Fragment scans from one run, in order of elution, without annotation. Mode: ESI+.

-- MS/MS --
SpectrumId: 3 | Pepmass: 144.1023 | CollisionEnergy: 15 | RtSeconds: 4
mass/charge,Height
144.102,100
140.771,30

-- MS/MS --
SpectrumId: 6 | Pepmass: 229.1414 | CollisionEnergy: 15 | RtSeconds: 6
mass/charge,Height
229.139,100
122.951,94
132.904,45
136.904,45
170.154,45

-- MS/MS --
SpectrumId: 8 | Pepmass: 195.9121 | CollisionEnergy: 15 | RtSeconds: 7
mass/charge,Height
142.165,100
164.841,94
168.071,74
125.998,57
120.955,54
136.993,54
189.940,54
191.222,51
117.952,49
113.966,46
188.026,46

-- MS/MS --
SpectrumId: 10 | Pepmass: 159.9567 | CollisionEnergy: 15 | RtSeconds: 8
mass/charge,Height
137.224,100
119.660,80
131.169,64

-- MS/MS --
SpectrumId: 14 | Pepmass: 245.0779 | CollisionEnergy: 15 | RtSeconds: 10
mass/charge,Height
131.885,100
236.033,94
119.075,88
154.022,87
132.905,83
171.913,81
139.860,67
169.102,56
132.064,50
118.858,48
206.880,46
125.910,44
147.915,44
149.906,38
167.916,37
192.136,31
101.019,29
143.862,29

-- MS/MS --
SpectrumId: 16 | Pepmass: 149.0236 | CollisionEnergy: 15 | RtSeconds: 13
mass/charge,Height
108.045,100

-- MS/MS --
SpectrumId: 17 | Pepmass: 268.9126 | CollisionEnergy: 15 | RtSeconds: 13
mass/charge,Height
144.027,100
149.907,100
187.880,94
167.919,81
168.875,72
210.884,65
195.911,61
152.911,58
133.908,55
168.925,53
191.930,53
195.117,53
179.989,50
210.879,49
141.955,47
209.902,44

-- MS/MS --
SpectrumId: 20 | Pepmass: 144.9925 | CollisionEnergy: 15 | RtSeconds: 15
mass/charge,Height
129.169,100
102.884,61
109.010,57
106.996,39

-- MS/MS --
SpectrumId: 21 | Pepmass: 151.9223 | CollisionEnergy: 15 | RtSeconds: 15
mass/charge,Height
129.073,100
106.031,58

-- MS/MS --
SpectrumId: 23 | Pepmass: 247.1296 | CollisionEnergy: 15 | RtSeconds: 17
mass/charge,Height
132.904,100
136.870,48
133.913,45
146.070,41
178.907,41
168.925,40
150.913,38
147.908,37
144.881,34
151.922,30
185.928,30
130.905,29
194.909,29
149.906,26
188.904,26
138.024,23
147.914,22
177.020,22

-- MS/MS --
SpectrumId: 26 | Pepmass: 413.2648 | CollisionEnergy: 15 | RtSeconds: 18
mass/charge,Height
307.145,100
200.078,98
150.918,63
102.855,59
341.978,58
129.059,56
264.820,56
281.879,56
249.831,54
191.023,52
309.840,52
318.317,52
132.121,50
376.027,50
343.334,48
249.016,46
342.376,46
146.050,44

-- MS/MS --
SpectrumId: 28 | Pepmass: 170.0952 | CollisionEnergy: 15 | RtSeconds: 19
mass/charge,Height
122.917,100

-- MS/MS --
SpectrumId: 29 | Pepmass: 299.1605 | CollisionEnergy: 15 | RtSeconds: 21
mass/charge,Height
199.037,100
211.063,100
165.979,89
186.993,85
210.882,82
219.997,82
211.874,79
190.875,57
155.880,54
171.856,54
251.903,54
152.913,50

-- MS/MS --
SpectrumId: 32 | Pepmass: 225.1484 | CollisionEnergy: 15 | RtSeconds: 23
mass/charge,Height
225.145,100
149.906,72
149.059,61
122.075,60
177.088,57
201.229,46
121.099,39
176.823,38
216.266,36
222.821,36
195.106,35
208.892,34
101.942,32
196.106,31
120.955,31
176.134,30
142.905,29
210.090,29

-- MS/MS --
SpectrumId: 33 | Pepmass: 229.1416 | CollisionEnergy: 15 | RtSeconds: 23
mass/charge,Height
160.074,100
150.914,82
180.986,62
168.906,60
166.020,57
229.145,45
148.924,43
138.972,40
149.906,36
151.038,34
157.973,34

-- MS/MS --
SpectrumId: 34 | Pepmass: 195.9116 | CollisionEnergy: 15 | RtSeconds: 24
mass/charge,Height
169.019,100
154.945,87
140.925,67
136.933,60
159.958,59
140.958,53
184.060,50
154.069,47

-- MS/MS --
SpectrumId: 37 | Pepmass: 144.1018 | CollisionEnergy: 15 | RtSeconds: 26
mass/charge,Height
144.104,100
100.075,31
103.956,30
130.156,30
114.913,20
120.928,20

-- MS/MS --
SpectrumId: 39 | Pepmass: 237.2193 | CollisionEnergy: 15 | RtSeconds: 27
mass/charge,Height
132.904,100
133.913,75
149.910,41
150.913,35
149.906,28
168.927,27
130.907,22
167.917,22
134.899,18
198.137,18
168.916,16
137.983,14
164.213,12
209.986,12

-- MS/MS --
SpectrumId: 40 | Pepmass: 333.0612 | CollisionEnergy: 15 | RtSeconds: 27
mass/charge,Height
317.367,100
267.007,57
157.900,48
229.867,37
255.857,33
227.882,31
233.840,31
123.879,29
161.889,29
333.062,29

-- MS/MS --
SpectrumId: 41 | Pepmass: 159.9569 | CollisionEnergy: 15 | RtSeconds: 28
mass/charge,Height
127.052,100
122.974,86
143.932,64

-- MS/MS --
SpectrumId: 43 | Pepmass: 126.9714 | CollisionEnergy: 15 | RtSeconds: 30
mass/charge,Height
127.053,100

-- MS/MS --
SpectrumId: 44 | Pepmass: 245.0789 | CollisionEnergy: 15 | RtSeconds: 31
mass/charge,Height
118.941,100
188.902,98
240.088,82
132.903,78
148.923,45
162.950,44
145.103,42
194.905,42
147.899,38
144.084,35
181.921,31
157.988,29
176.083,25

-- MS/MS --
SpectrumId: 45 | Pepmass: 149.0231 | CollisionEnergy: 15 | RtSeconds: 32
mass/charge,Height
106.065,100
149.024,55

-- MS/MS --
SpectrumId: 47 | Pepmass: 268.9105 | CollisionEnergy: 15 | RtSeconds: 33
mass/charge,Height
141.972,100
158.925,86
140.912,74
186.956,63
197.935,62
101.976,56
165.038,56
161.958,52
205.946,52
129.971,51
189.997,49
203.918,49
100.976,48
159.933,45
112.900,44
113.925,42
141.918,42
201.852,42

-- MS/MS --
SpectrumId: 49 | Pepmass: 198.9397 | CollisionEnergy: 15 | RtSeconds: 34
mass/charge,Height
158.931,100
108.962,61
140.932,55
140.916,54
136.843,42
158.927,32
127.937,28
137.023,28
128.987,25
104.963,22
140.969,22
161.206,21
143.951,20
100.974,19
159.964,19
125.026,19
141.917,18
154.932,16

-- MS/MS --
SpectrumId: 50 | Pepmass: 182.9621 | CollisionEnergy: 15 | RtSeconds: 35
mass/charge,Height
137.057,100
155.048,32
108.042,27
123.044,27
138.971,24
153.027,22
122.047,21
140.069,18
144.043,18
116.990,17
101.977,15
124.940,14
140.920,14
124.991,13
126.973,13

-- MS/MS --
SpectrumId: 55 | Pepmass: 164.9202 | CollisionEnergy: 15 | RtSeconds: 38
mass/charge,Height
111.933,100
100.947,83
119.856,67
129.979,57
136.941,57
111.003,53
113.043,53
136.063,45
150.126,44
108.094,41
148.025,41
127.011,39
163.164,38
119.910,37
114.064,34
131.895,34
148.898,32
130.025,30

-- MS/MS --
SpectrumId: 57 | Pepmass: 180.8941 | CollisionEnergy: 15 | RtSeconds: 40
mass/charge,Height
123.093,100
115.084,74
140.885,62
117.964,53

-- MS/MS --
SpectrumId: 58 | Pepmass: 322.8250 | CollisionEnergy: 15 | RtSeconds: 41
mass/charge,Height
148.929,100
139.991,72
306.073,72
175.059,67
132.989,65
278.006,58
180.882,56
110.975,51
180.896,47
260.909,47
138.059,46
212.840,42
180.902,41
157.962,40
136.082,35
164.928,35
169.000,35
216.098,33

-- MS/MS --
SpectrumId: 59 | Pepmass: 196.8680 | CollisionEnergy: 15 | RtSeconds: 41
mass/charge,Height
124.465,100
124.087,62
122.675,41
126.025,40

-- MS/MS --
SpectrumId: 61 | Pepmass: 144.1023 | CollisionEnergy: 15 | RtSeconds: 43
mass/charge,Height
144.102,100
102.055,2

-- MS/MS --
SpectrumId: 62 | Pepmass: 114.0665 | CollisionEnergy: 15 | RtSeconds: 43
mass/charge,Height
107.991,100

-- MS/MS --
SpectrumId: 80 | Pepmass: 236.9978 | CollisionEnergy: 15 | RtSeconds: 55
mass/charge,Height
195.075,100
110.036,86
194.080,83
151.087,81
156.956,64
192.888,62
225.142,60
135.080,58
179.085,58
128.912,55
144.108,53
180.083,53
135.046,51
136.922,51
118.073,43
133.049,43
135.028,43
222.077,43

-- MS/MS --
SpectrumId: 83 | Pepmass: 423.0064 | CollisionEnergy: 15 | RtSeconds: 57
mass/charge,Height
124.993,100
150.970,57
124.988,45
171.063,41
126.970,38
168.982,35
136.930,27
186.991,23
122.975,20
277.038,18
106.981,18
136.077,18
142.011,16
120.996,15
131.998,15
212.970,14
128.987,14
230.000,14

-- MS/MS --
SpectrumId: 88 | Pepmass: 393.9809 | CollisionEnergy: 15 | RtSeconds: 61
mass/charge,Height
204.989,100
185.943,94
201.034,84
161.988,66
175.059,64
220.975,60
177.980,58
201.958,58
221.076,58
224.994,58
223.997,56
164.919,56
151.064,56
111.015,54
138.062,52
243.060,52
144.071,52
350.162,50

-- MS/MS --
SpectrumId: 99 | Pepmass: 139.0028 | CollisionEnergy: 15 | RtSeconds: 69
mass/charge,Height
138.054,100
138.091,49
139.053,44

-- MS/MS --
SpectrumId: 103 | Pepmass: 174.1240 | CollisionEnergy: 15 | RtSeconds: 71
mass/charge,Height
174.124,100
113.950,17
158.097,15
149.026,14
167.090,14
141.870,13
131.063,13
120.079,13
119.140,12
117.959,12
121.073,12
109.043,10
132.045,10
106.020,10
158.058,10
125.071,8
109.065,8

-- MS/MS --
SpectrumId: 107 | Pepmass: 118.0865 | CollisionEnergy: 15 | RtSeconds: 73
mass/charge,Height
118.085,100
102.049,68

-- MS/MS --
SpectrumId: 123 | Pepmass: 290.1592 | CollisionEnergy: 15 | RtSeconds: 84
mass/charge,Height
169.007,100
101.059,97
228.828,69
158.062,67
127.977,60
134.894,60
212.128,60
290.160,60
112.990,57
176.061,57
111.045,54
140.013,54
187.122,52
126.001,49
202.907,49
136.927,47
187.036,47
184.985,47

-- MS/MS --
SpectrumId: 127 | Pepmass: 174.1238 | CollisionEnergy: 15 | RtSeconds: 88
mass/charge,Height
149.023,100
132.044,93
174.125,56
131.068,55
136.933,49
158.062,39
125.070,39
114.038,37
132.048,30
106.076,27
121.028,25
159.061,25
130.827,22
125.066,15

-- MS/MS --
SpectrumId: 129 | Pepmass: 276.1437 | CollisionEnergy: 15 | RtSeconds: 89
mass/charge,Height
276.141,100
201.045,88
144.100,73
115.040,37
173.052,31
103.040,24
194.945,23
199.058,21
221.970,19
113.963,16
235.931,16
183.038,14
129.113,12
138.091,12
148.909,11
147.033,11
149.023,11
219.977,11

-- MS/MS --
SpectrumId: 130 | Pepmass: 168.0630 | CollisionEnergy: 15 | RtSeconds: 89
mass/charge,Height
124.051,100
110.035,88
136.039,63
125.060,57
152.008,57
110.975,45
109.077,37
124.087,37
125.074,37
130.981,31
156.079,29

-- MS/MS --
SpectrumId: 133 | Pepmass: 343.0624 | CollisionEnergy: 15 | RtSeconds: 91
mass/charge,Height
167.033,100
306.731,96
140.031,66
151.005,61
249.171,61
118.920,60
146.074,60
178.000,58
304.161,54
321.723,54
257.978,48
276.147,47
324.134,42
229.036,41
198.073,40
224.149,40
325.897,40
148.115,39

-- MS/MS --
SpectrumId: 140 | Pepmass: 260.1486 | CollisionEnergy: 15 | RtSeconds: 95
mass/charge,Height
260.150,100
144.100,70
144.105,66
117.988,33
158.057,22
109.044,21
146.027,21
145.102,20
201.093,20
201.077,16
103.957,15
129.076,15
139.955,14
182.994,14
199.969,14
211.914,14
132.062,13
101.059,12

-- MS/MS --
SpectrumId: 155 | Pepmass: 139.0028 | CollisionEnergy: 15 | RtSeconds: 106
mass/charge,Height
109.976,100
111.065,95
114.050,90
121.062,70

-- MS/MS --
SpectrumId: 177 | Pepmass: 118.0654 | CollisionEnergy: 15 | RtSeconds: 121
mass/charge,Height
103.056,100
118.062,92
102.048,62
110.061,54
106.025,48

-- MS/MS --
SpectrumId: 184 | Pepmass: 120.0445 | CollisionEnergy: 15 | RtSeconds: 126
mass/charge,Height
103.052,100

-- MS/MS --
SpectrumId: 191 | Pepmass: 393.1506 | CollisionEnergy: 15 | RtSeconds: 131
mass/charge,Height
217.989,100
393.148,85
150.967,69
100.075,59
184.077,56
201.066,53
199.108,52
146.060,51
263.123,51
131.048,50
215.130,49
259.145,49
145.080,48
301.109,48
219.077,45
245.092,45
110.072,44
175.119,44

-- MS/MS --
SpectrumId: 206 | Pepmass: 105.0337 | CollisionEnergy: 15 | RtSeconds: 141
mass/charge,Height
105.034,100

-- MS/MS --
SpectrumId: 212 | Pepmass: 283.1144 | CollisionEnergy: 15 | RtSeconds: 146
mass/charge,Height
130.066,100
158.062,18
153.024,9
168.079,7
198.023,7
103.057,7
133.063,6
213.102,6
179.072,5
131.066,5
191.142,5
184.078,4
192.998,4
131.070,4
156.911,4
235.083,4
128.052,4
150.984,4

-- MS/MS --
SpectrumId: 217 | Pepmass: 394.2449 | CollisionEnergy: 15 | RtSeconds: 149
mass/charge,Height
220.110,100
235.156,88
110.073,48
136.087,42
233.041,27
221.111,23
394.245,17
380.205,16
302.276,13
295.183,13
268.313,13
306.838,12
118.917,12
176.113,12
164.119,12
186.188,12
256.899,12
345.736,12

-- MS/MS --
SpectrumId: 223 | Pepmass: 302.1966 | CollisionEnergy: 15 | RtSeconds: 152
mass/charge,Height
302.194,100
144.102,67
203.069,32
144.082,30
160.053,27
145.105,22
175.979,20
100.078,20
172.079,20
122.859,16
145.051,14
289.143,13
159.101,13
137.060,12
121.101,12
157.001,12
238.122,12
209.065,12

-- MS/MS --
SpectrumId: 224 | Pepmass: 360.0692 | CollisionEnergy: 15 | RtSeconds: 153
mass/charge,Height
205.057,100
144.043,95
157.122,86
350.028,83
165.044,80
263.099,80
173.099,73
260.847,73
208.116,66
252.033,66
162.057,62
228.104,61
147.094,58
123.121,55
297.057,53
341.135,53
224.131,52
297.693,52

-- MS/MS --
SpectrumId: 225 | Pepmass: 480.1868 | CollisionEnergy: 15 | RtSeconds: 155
mass/charge,Height
203.070,100
304.158,51
304.122,24
216.051,23
139.043,21
171.078,20
149.027,20
241.095,19
257.049,19
408.004,19
218.013,18
295.117,18
303.157,17
394.134,16
204.073,14
111.078,14
305.138,14
119.087,14

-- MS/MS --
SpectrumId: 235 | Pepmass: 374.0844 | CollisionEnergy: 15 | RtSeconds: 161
mass/charge,Height
374.083,100
356.072,80
277.070,70
294.071,63
135.080,54
276.069,49
160.053,48
270.247,47
286.818,42
242.093,40
276.061,39
195.983,35
311.084,35
257.053,35
290.150,35
363.069,35
309.958,34
145.866,32

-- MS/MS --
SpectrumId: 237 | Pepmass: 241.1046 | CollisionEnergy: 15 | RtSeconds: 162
mass/charge,Height
196.073,100
167.073,84
145.972,49
158.063,46
184.076,46
161.975,39
213.076,35
132.058,34
201.053,34
194.215,28
154.101,26
164.070,24
209.095,23
126.949,21
119.111,20
177.055,20
169.103,19
156.074,19

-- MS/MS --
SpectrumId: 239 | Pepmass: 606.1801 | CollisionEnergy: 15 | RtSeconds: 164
mass/charge,Height
430.149,100
340.197,30
277.151,30
169.134,29
432.156,24
319.753,23
167.027,21
456.116,20
372.781,19
309.137,18
273.113,17
385.651,17
391.098,17
280.083,17
274.038,16
291.125,16
175.040,16
586.921,16

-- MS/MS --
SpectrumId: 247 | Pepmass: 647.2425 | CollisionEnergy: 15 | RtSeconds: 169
mass/charge,Height
471.211,100
472.214,25
647.243,25
100.076,23
169.134,20
205.051,15
177.056,6
232.987,5
473.217,5
355.117,5
262.108,4
412.170,2
483.333,2
413.177,2
192.991,2

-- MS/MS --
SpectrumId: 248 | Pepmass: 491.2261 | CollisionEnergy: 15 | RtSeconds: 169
mass/charge,Height
232.294,100
203.976,91
157.067,78
230.129,75
206.105,69
258.105,69
280.143,69
377.171,68
223.111,68
179.056,64
211.146,64
227.180,64
395.184,64
175.077,63
452.092,63
219.079,62
473.224,62
321.186,62

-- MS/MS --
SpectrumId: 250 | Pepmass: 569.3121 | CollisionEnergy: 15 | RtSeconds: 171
mass/charge,Height
569.309,100
131.021,63
522.191,62
487.118,61
171.117,60
487.129,58
210.039,54
378.098,54
139.999,51
210.994,51
488.120,51
266.022,49
503.790,48
289.075,44
481.113,43
182.012,43
207.071,41
276.984,41

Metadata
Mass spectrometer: Waters SYNAPT G2-S
